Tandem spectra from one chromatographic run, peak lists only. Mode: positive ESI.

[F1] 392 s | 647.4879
105.068 58
107.052 21
107.085 25
124.997 21
177.102 24
184.070 41
199.043 21
203.140 21
217.072 22
231.039 21
242.110 21
283.148 35
297.218 23
307.189 31
313.275 21
319.251 22
321.241 45
323.290 21
349.178 25
355.171 23
361.242 37
371.211 25
386.187 35
433.290 23
473.333 30
514.531 23
644.424 73
645.409 100

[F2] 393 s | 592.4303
116.891 18
129.099 18
136.925 19
144.090 20
155.000 19
161.099 18
165.163 18
173.134 20
213.166 19
219.169 19
225.171 25
267.158 22
273.149 20
311.256 45
319.225 29
320.165 19
426.759 18
491.323 30
542.919 22
551.334 93
552.332 21
553.342 34
566.286 18
576.396 27
589.378 52
590.374 100
590.403 73
590.899 28

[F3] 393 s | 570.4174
91.119 34
133.087 42
139.117 46
150.064 34
173.144 35
222.164 36
228.143 34
233.114 44
237.160 45
237.191 36
245.146 35
257.123 34
267.162 48
301.160 41
313.173 34
317.197 34
337.205 39
361.222 61
385.230 36
461.275 36
523.278 36
527.339 38
528.335 35
538.337 36
554.391 47
567.379 100
568.368 87
568.451 56

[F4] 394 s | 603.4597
109.100 41
137.095 31
145.100 30
147.092 29
153.124 32
161.137 34
163.078 57
169.065 31
189.098 30
193.120 28
195.112 31
261.118 30
271.243 28
285.146 32
321.132 31
321.251 41
324.359 32
375.205 35
384.192 32
390.144 29
411.355 28
435.815 29
513.390 28
539.252 28
570.360 100
570.862 37
572.359 31
601.382 34

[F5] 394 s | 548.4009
159.062 16
179.103 17
181.105 20
225.110 27
247.089 16
249.112 29
267.153 16
277.148 18
301.039 19
304.166 21
307.186 16
315.242 16
326.282 16
335.220 16
361.292 17
369.669 17
372.252 16
391.289 19
404.264 16
413.221 16
456.313 16
487.308 23
535.397 18
543.480 16
545.348 100
546.300 21
546.355 73
546.402 72

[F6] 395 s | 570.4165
98.055 25
111.079 28
133.104 49
151.111 25
151.142 25
155.126 25
181.120 26
186.016 28
195.100 25
202.197 27
226.947 26
245.127 25
265.218 29
273.179 28
291.208 27
321.242 36
328.178 31
347.255 30
376.328 26
424.130 29
508.406 25
525.318 27
550.363 28
567.359 44
567.391 100
567.434 30
568.321 26
568.380 86

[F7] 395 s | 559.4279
67.066 67
109.066 57
122.038 49
141.021 49
149.086 61
179.105 63
211.104 54
219.104 56
221.137 55
245.969 55
247.143 51
251.129 50
288.210 58
307.212 51
309.240 49
311.256 52
313.273 52
321.226 52
331.169 61
334.224 61
351.216 51
383.291 72
405.214 49
526.339 78
526.403 53
527.349 64
556.388 58
557.370 100

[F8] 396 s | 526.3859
112.077 37
123.114 34
153.091 48
168.084 39
177.160 58
191.179 50
192.111 38
201.125 62
209.122 50
227.128 49
237.083 42
237.147 35
251.107 37
295.216 62
335.225 45
349.263 34
357.231 45
363.202 39
365.304 40
385.320 34
451.188 43
467.450 34
491.367 36
505.308 53
523.321 100
523.356 38
524.342 39
524.834 64

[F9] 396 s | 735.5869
177.046 35
177.091 46
181.126 53
182.818 36
185.116 34
220.144 34
274.208 38
319.127 34
347.185 40
367.209 40
373.259 36
382.285 37
443.269 36
447.289 40
475.212 36
492.335 36
660.465 45
685.932 45
693.405 41
710.109 34
716.386 40
719.466 34
731.476 38
732.462 57
733.414 50
733.472 100
733.523 54
733.532 52

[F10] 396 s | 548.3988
95.084 19
107.086 19
121.105 18
123.112 17
125.093 23
189.175 19
205.133 18
206.250 19
223.134 17
227.130 32
243.126 18
249.116 26
261.108 31
267.121 20
280.750 20
293.323 19
366.274 29
390.265 26
393.332 18
397.321 16
417.216 17
509.331 22
510.396 19
522.983 18
529.172 17
534.271 17
545.344 89
546.350 100

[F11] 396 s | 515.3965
106.134 30
109.101 28
119.090 29
133.099 33
147.123 27
171.107 30
186.149 30
186.999 28
197.098 35
211.058 32
245.139 29
249.146 31
254.163 29
261.173 27
287.155 41
319.221 29
334.196 28
361.249 27
375.149 29
379.336 28
402.199 27
413.286 37
420.105 29
440.055 30
491.801 39
498.343 29
500.345 28
513.336 100

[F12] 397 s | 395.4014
60.014 22
105.070 58
109.099 20
117.071 87
119.085 62
121.100 25
129.070 38
131.085 43
133.101 29
143.086 31
145.098 82
147.118 71
148.116 33
157.098 84
159.116 100
159.142 24
162.143 25
169.102 27
171.117 44
199.149 59
201.160 33
203.180 26
213.164 38
214.166 27
241.200 23
255.211 20
277.286 19
286.172 22

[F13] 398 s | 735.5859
53.944 24
114.009 26
123.080 29
133.101 29
155.116 38
185.081 28
211.096 32
233.073 25
233.151 24
250.171 24
267.083 23
329.204 25
357.211 31
377.220 24
410.247 24
417.212 25
428.237 25
453.311 32
464.253 24
491.333 29
495.313 28
519.342 23
591.383 25
718.476 26
731.449 32
732.451 32
732.486 60
733.466 100

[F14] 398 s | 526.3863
119.051 43
121.047 43
123.061 43
135.040 42
148.095 42
163.110 71
182.101 43
194.122 45
203.143 73
209.116 51
227.128 69
249.144 47
273.182 57
275.187 77
321.234 56
325.210 43
327.227 50
371.247 67
397.265 56
460.281 45
467.320 64
469.350 100
483.344 48
522.961 51
523.322 68
523.356 91
524.318 81
524.353 92

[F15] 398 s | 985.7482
126.099 63
191.067 71
197.081 77
207.150 67
235.131 78
321.141 60
337.275 60
369.164 60
397.203 97
427.359 71
439.121 62
479.265 100
499.231 61
501.313 80
509.330 98
515.348 68
535.357 82
538.383 80
561.311 61
597.390 69
621.324 78
645.364 63
700.394 61
919.521 68
923.460 61
981.607 68
982.601 72
983.575 68

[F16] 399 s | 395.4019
92.070 25
93.008 22
105.070 47
106.075 23
107.083 27
111.843 23
115.050 28
117.068 42
118.971 24
119.087 42
129.067 28
130.078 31
131.088 58
133.098 29
143.083 40
144.091 31
145.102 100
146.104 28
154.076 21
157.100 54
158.113 27
159.117 91
171.115 23
174.133 32
177.163 22
199.148 24
213.163 40
247.944 22

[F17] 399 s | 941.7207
64.958 43
105.073 41
173.136 57
234.075 61
311.255 42
347.174 43
355.276 57
363.213 46
367.223 43
399.302 47
403.213 59
409.237 49
439.189 43
518.518 42
521.343 49
535.366 44
551.359 44
553.332 43
566.433 43
599.349 43
615.428 43
780.451 43
937.565 42
938.538 49
938.656 44
939.552 100
939.606 68
940.220 48

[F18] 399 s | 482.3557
95.038 24
105.068 28
129.054 45
131.086 24
133.087 25
135.042 45
141.132 29
166.090 30
175.147 36
177.165 29
197.077 33
201.159 24
217.204 24
225.822 24
227.180 29
235.147 26
237.153 24
249.182 25
269.222 30
297.212 26
439.325 31
465.310 44
466.406 44
467.344 25
479.307 56
479.345 95
480.260 33
480.340 100

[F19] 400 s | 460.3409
62.905 39
97.071 40
111.079 58
120.082 48
127.112 58
144.067 45
146.105 40
155.109 47
157.104 50
158.986 39
163.108 39
165.054 55
169.122 47
182.085 47
187.143 44
189.101 49
205.029 45
211.058 39
229.213 69
230.211 65
254.119 40
289.193 39
303.241 43
323.140 44
345.279 42
383.359 48
458.288 100
458.340 47

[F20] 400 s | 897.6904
135.135 37
147.140 46
161.092 37
184.078 46
193.088 41
196.144 41
207.159 39
267.171 45
281.104 39
324.295 40
329.209 38
413.237 43
427.211 100
445.301 46
467.218 38
481.324 41
486.322 41
495.336 49
517.274 37
545.361 46
648.075 40
852.523 45
881.506 49
893.608 45
893.624 48
894.556 54
895.570 45
895.662 39

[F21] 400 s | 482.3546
123.123 100
133.101 55
187.089 60
187.157 54
191.172 57
197.082 58
199.085 55
201.164 57
209.113 56
210.114 61
219.139 62
219.207 65
221.120 58
227.129 78
265.160 55
275.283 55
311.257 74
323.258 53
347.258 53
363.266 74
390.305 61
405.352 68
422.342 56
427.204 68
447.314 55
479.338 84
480.330 93
480.360 89

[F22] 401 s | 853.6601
98.057 50
124.047 54
125.095 56
137.098 53
176.161 48
184.073 81
185.058 50
195.104 48
227.036 48
250.175 54
283.149 68
295.114 48
311.254 100
360.173 54
415.281 71
493.373 49
515.319 59
523.327 85
525.334 55
697.232 58
756.128 51
789.493 62
807.987 68
849.560 96
851.463 73
851.550 50
851.564 60
851.687 61

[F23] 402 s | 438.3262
109.126 53
117.068 52
121.094 55
124.078 64
125.912 60
133.085 61
145.102 57
149.141 72
171.117 57
175.123 55
179.100 67
184.119 52
192.196 53
194.968 55
195.104 55
219.175 55
227.180 53
247.018 73
255.109 52
267.129 53
287.204 100
291.195 58
294.172 83
333.248 52
353.307 65
406.755 61
435.305 97
436.314 76

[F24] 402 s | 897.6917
95.086 63
137.084 41
279.991 40
343.217 47
383.203 48
426.291 39
453.243 46
453.323 52
517.372 40
535.370 38
559.351 40
563.348 53
582.375 52
583.253 39
587.362 58
622.360 44
650.461 40
738.963 38
808.492 42
893.620 42
894.560 45
894.609 100
894.652 69
895.518 47
895.561 97
895.588 42
895.602 74
895.644 67

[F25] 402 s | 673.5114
106.067 39
107.091 41
151.108 39
152.110 41
165.099 43
165.125 39
205.083 40
209.159 43
223.122 38
228.080 41
249.072 43
263.185 39
331.164 48
333.168 40
363.222 59
379.268 41
405.221 51
476.258 39
488.311 41
507.384 40
531.329 39
533.342 39
547.365 39
655.482 42
657.422 57
670.445 100
671.415 69
671.456 44

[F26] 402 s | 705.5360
111.077 40
134.057 25
137.100 25
161.135 35
163.113 22
166.085 24
168.146 26
229.193 23
239.189 25
303.227 52
355.163 23
365.134 34
365.271 22
380.235 23
407.248 26
408.248 26
474.229 26
478.356 23
488.398 25
514.982 22
559.328 24
571.428 29
592.384 25
614.379 28
665.396 22
685.442 29
701.953 33
703.436 100

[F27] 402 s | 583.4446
149.064 40
165.092 35
173.136 32
177.161 39
194.127 38
199.138 32
205.123 31
205.200 34
209.072 35
251.128 32
271.174 40
298.169 34
309.204 42
311.284 45
313.280 49
317.171 39
335.098 32
407.308 33
456.781 33
463.279 34
468.672 32
509.406 35
544.287 47
564.334 34
564.392 53
565.408 35
581.333 89
581.383 100

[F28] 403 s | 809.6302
97.905 22
114.098 22
158.053 21
184.075 100
184.113 22
223.142 21
227.110 29
305.173 32
322.286 22
325.191 23
362.240 20
367.188 20
392.154 20
394.192 20
394.346 21
406.187 20
408.240 23
465.328 53
466.352 20
475.265 21
493.296 24
525.346 23
599.409 23
720.560 21
758.207 22
798.903 23
806.540 25
807.530 77

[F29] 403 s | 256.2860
94.988 42
102.092 51
116.952 71
131.086 40
141.061 46
143.092 67
144.138 54
151.106 65
158.153 100
167.088 67
172.170 46
186.187 69
188.782 75
196.206 61
199.119 60
214.213 42
226.761 43
228.231 61

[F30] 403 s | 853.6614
135.075 64
163.102 47
187.099 45
219.048 46
253.172 47
298.224 47
303.182 45
332.160 47
345.161 59
353.262 46
367.127 47
410.654 59
411.231 62
429.267 64
435.302 45
445.277 50
450.314 47
472.209 49
512.360 45
512.418 46
543.336 47
692.499 71
787.517 48
808.002 54
850.519 54
850.565 50
851.512 100
851.550 94

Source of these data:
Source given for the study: LapTop
Acquired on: maXis
Study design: 47 runs from 96-well plate positions, measured on a maXis instrument.
Study: LapTop v2
Accession: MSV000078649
